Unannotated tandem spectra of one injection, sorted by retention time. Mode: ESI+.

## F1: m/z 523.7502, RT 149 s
70.0106 16
86.0467 18
110.0269 90
129.0623 44
201.0956 27
217.0920 100
227.0889 79
229.0935 25
245.0905 59
436.1744 27

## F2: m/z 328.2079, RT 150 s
70.0107 42
72.0270 8
86.0465 6
110.0271 5
129.0622 6
169.1009 28
183.1192 6
197.0994 5
229.1301 100
230.1335 11

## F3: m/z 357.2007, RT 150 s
83.9941 36
84.0303 26
86.0465 40
115.0437 37
129.0620 100
130.0097 26
148.0239 44
197.0993 21
198.0956 27
226.0936 92

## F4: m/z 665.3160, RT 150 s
136.0368 22
201.0945 10
203.0747 100
204.0781 11
229.0934 67
230.0957 10
244.1064 13
300.1383 59
435.2167 13
645.2997 12

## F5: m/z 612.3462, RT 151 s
86.0463 4
143.0801 5
175.0764 3
268.1195 7
308.1188 5
393.2141 11
410.2417 3
421.2124 4
509.3156 3
612.3464 100

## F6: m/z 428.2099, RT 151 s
70.0106 30
110.0269 26
129.0615 27
155.0471 28
217.0919 30
269.0864 34
272.1406 100
363.1649 18
380.1605 34
397.1549 24

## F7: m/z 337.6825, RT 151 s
70.0105 29
116.0277 16
130.0099 25
136.0368 37
143.0804 66
147.0396 53
227.0778 22
233.1045 49
244.1064 100
261.1023 17

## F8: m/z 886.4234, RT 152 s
244.1062 8
296.1068 8
324.1403 22
437.2318 14
522.2164 8
653.3164 20
670.3430 100
671.3448 39
672.3453 8
886.4241 34

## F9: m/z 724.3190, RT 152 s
185.0615 29
217.0559 31
253.0963 17
288.1013 23
314.1350 16
428.2061 34
437.1957 100
438.1991 26
508.2354 18
724.3190 19

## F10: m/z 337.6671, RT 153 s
70.0106 35
129.0619 22
130.0098 27
136.0366 43
143.0805 80
147.0399 57
227.0782 23
233.1046 54
244.1066 100
261.1027 23

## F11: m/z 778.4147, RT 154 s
127.0462 9
155.0461 18
357.1645 16
394.2343 8
422.2311 11
454.2231 64
455.2266 15
511.2474 32
592.3086 8
778.4147 100

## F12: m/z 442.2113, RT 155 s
86.0464 56
102.0090 50
110.0269 87
116.0280 52
129.0624 73
155.0464 53
203.0746 100
217.0560 64
245.0541 84
253.1090 47

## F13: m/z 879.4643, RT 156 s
357.1635 11
454.2227 81
455.2256 19
511.2470 44
512.2496 12
523.2834 11
604.2974 14
693.3583 7
721.3912 12
879.4644 100

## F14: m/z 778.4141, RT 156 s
155.0456 22
215.1126 16
244.1062 13
357.1642 18
422.2304 12
454.2228 70
455.2260 15
496.7579 17
511.2468 33
778.4143 100

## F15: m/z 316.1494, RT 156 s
70.0106 16
112.0687 11
155.0827 27
183.0920 10
200.1221 16
201.0950 29
213.0607 13
255.0870 10
272.1151 100
273.1183 13

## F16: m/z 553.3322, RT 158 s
70.0105 10
120.0388 11
136.0368 16
147.0396 19
183.1184 15
211.1170 27
244.1062 100
245.0910 56
283.1250 8
553.3322 11

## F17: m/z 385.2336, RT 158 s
70.0106 32
86.0464 24
110.0269 32
120.0382 13
127.0454 47
129.0617 17
136.0369 17
155.0462 58
215.1126 100
272.1394 21

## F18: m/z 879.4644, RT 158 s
155.0457 11
357.1648 11
454.2225 94
455.2259 24
511.2468 51
512.2504 12
523.2840 11
604.2976 10
721.3915 12
879.4637 100

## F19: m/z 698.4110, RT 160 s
183.1183 31
211.1171 47
217.0924 60
268.1452 23
294.1637 19
312.1757 100
313.1788 17
318.1501 45
482.2922 25
528.3000 55

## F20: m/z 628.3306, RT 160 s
155.0461 24
186.0935 22
187.0408 9
243.1113 15
256.1074 7
284.1052 46
285.1080 7
302.1170 7
415.2099 100
416.2131 22

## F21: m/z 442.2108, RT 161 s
86.0464 66
102.0086 48
110.0268 100
116.0275 64
129.0619 82
173.0594 91
203.0748 100
217.0553 76
245.0539 81
253.1073 49

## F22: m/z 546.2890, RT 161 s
70.0105 14
116.0275 14
136.0364 14
143.0800 15
216.0713 10
233.1039 100
234.1071 16
261.1017 53
279.1146 24
376.1752 21

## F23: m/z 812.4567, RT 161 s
186.0566 18
211.1168 24
217.0918 39
285.1367 30
312.1750 91
313.1785 17
318.1500 38
528.2991 100
529.3028 29
597.3267 16

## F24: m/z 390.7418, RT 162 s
70.0105 28
84.0298 31
129.0620 31
130.0096 22
147.0395 57
181.1016 24
183.1180 27
227.0780 21
244.1059 100
341.2417 27

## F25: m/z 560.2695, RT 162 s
70.0103 14
86.0462 10
120.0391 17
129.0616 11
141.0641 33
169.0641 38
245.0906 100
246.0936 13
401.1931 11
560.2714 11

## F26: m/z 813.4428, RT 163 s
211.1168 27
217.0921 40
244.1060 25
312.1753 85
318.1501 41
528.2993 100
529.3027 29
597.3237 58
598.3270 19
813.4417 28

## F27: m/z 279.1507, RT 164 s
70.0105 26
72.0265 11
84.0302 44
86.0465 23
103.0082 10
120.0388 98
124.0451 11
129.0618 100
183.1176 10
229.1297 20

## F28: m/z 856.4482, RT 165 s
186.0934 8
284.1053 45
369.2011 15
397.1980 46
398.2014 10
496.2721 23
610.3195 12
643.3311 100
644.3340 34
856.4482 22

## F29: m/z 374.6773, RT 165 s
86.0464 19
129.0618 15
147.0761 29
167.0483 77
185.0616 42
215.1127 16
217.1076 30
233.0713 24
243.1111 23
244.1428 100

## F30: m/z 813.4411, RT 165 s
217.0922 36
244.1065 100
312.1758 73
318.1504 39
440.2434 39
517.2985 30
528.2999 87
529.3031 24
597.3242 50
813.4427 25

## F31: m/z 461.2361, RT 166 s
70.0107 15
86.0466 4
101.0245 4
104.0071 4
157.0622 43
158.0657 4
183.1186 5
205.0730 23
229.1303 100
230.1327 13

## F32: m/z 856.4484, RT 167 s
229.1300 10
284.1055 51
369.2015 16
397.1986 50
398.2006 10
496.2718 26
610.3200 11
643.3317 100
644.3343 35
856.4490 20

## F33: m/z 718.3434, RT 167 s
110.0266 28
116.0275 15
229.1306 15
244.1060 16
245.0544 19
253.1074 18
457.1512 23
660.8098 16
661.3120 15
718.3439 100

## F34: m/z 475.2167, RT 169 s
70.0105 19
129.0616 8
155.0465 11
171.0438 43
183.1187 8
219.0539 22
229.1300 100
230.1329 13
302.1536 23
320.1449 21

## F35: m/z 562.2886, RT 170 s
70.0106 6
104.0073 12
130.0461 6
175.0761 12
185.0619 21
203.0749 14
229.1302 100
230.1335 13
316.1168 5
360.1836 9

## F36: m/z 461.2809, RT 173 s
70.0108 41
86.0463 43
110.0268 100
178.1029 31
183.1176 33
223.1300 96
229.1306 41
251.1269 52
263.1183 69
360.1799 47

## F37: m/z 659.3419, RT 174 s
70.0107 5
171.0803 4
217.1075 23
245.0912 100
246.0947 12
268.1454 10
387.2287 4
392.1712 7
489.2300 18
490.2328 5

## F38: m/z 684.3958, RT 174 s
86.0465 10
215.1130 18
230.0892 100
231.0908 11
243.1111 98
244.1136 14
329.1671 9
356.2060 50
357.2088 10
455.2801 13

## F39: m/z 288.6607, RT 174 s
70.0106 16
86.0464 9
110.0270 100
111.0303 6
116.0278 34
138.0279 7
178.1026 39
223.1303 71
224.1331 9
251.1284 38

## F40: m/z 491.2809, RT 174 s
70.0106 15
120.0384 9
136.0369 46
199.0793 7
227.0778 7
229.1303 100
230.1338 14
235.1204 17
245.1061 14
344.1685 8

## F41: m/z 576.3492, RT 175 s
110.0271 35
116.0277 14
178.1024 17
183.1186 60
211.1175 73
223.1301 100
229.1301 15
251.1285 81
326.1928 39
576.3502 19

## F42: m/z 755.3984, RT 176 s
184.0775 12
212.0762 67
229.1301 100
230.1333 14
244.1066 22
316.1347 10
440.2436 88
441.2458 23
527.2426 9
755.3990 10

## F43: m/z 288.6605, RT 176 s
70.0107 15
86.0463 9
110.0271 100
111.0298 6
116.0277 35
138.0281 6
178.1024 36
223.1299 66
224.1327 7
251.1283 35

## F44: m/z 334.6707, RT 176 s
70.0105 34
86.0462 37
120.0387 59
156.0667 30
167.0482 34
177.0707 24
184.0770 24
201.0953 100
212.0766 46
229.1300 54

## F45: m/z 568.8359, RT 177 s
70.0107 5
129.0620 6
133.0214 5
213.0603 11
226.0935 15
230.0890 100
231.0919 12
339.1887 11
468.2395 22
469.2424 5

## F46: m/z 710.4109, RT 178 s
215.1123 100
272.1405 53
280.1462 41
326.1558 37
385.2335 27
393.2393 29
439.2477 33
478.2605 26
496.2715 35
710.4109 73

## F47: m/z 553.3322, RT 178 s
70.0105 6
86.0462 5
155.0829 4
183.0816 4
200.1109 26
228.1091 8
229.1299 76
230.1328 10
326.1924 100
327.1953 18

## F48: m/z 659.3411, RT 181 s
120.0388 13
141.0644 22
169.0641 38
199.0791 16
227.0777 38
229.0934 13
344.1682 100
345.1714 18
491.2452 14
659.3411 33

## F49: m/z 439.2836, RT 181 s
70.0104 18
86.0464 17
116.0276 19
183.1184 100
184.1211 12
211.1171 86
212.1199 11
229.1300 21
324.2132 9
326.1936 10

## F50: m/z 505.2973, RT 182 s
70.0109 13
86.0461 10
120.0383 5
129.0619 4
136.0367 37
137.0395 5
183.1178 6
229.1298 100
230.1325 13
249.1375 14

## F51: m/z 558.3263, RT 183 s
70.0106 8
126.0139 5
171.1168 8
195.0836 5
199.1160 5
263.1182 92
264.1212 16
360.1795 100
361.1825 24
362.1862 3

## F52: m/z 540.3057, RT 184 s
70.0106 10
86.0465 11
155.0828 12
200.1110 67
215.1127 100
216.1159 12
228.1095 13
308.1796 13
409.2358 12
537.2985 13

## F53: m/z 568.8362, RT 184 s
70.0105 6
129.0622 6
133.0210 6
213.0603 11
226.0932 15
230.0890 100
231.0910 12
339.1890 11
468.2396 21
469.2419 6

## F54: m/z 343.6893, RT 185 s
70.0106 56
112.0429 25
155.0463 16
169.0748 37
186.1040 19
197.0748 27
214.1031 100
217.1076 17
229.1303 50
311.1663 18

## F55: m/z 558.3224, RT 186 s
70.0108 18
136.0368 55
217.1074 27
235.1206 21
244.1425 24
263.1184 100
337.2088 28
360.1798 99
361.1825 23
365.2064 17

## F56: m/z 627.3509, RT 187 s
155.0462 22
217.1075 24
229.1302 86
230.1334 11
245.1058 20
286.1578 39
383.2182 100
384.2213 22
530.2950 9
627.3515 19

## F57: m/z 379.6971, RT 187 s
70.0108 36
143.0804 28
171.0803 25
199.0798 32
217.1077 100
227.0782 40
229.0936 26
245.1057 55
268.1457 33
344.1691 26

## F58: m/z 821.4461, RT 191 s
169.1002 41
215.1126 98
272.1401 40
338.1205 37
385.2333 34
409.1987 53
437.1948 100
550.2847 42
581.3646 23
607.3088 37

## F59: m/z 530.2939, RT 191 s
70.0106 10
120.0385 7
127.0459 34
155.0461 51
156.0494 5
229.1302 100
230.1335 14
274.1357 4
284.1209 7
302.1333 5

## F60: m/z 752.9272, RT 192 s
215.1127 100
226.0937 16
316.1712 16
340.1476 30
344.1683 27
453.2386 34
635.3521 16
638.3516 26
653.3640 46
654.3655 18

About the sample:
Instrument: impact HD
Study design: Human gut bacteria were grown anaerobically in diluted BHI supplemented with coffee extract or a chemical mixture to study microbial biotransformation. Cultures of four species are compared with uninoculated medium controls and unsupplemented cultures.
Sample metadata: time: 48 h; medium: diluted BHI; treatment: coffee extract; extract: 50% methanol-water; run type: medium control; setting: anaerobic
Data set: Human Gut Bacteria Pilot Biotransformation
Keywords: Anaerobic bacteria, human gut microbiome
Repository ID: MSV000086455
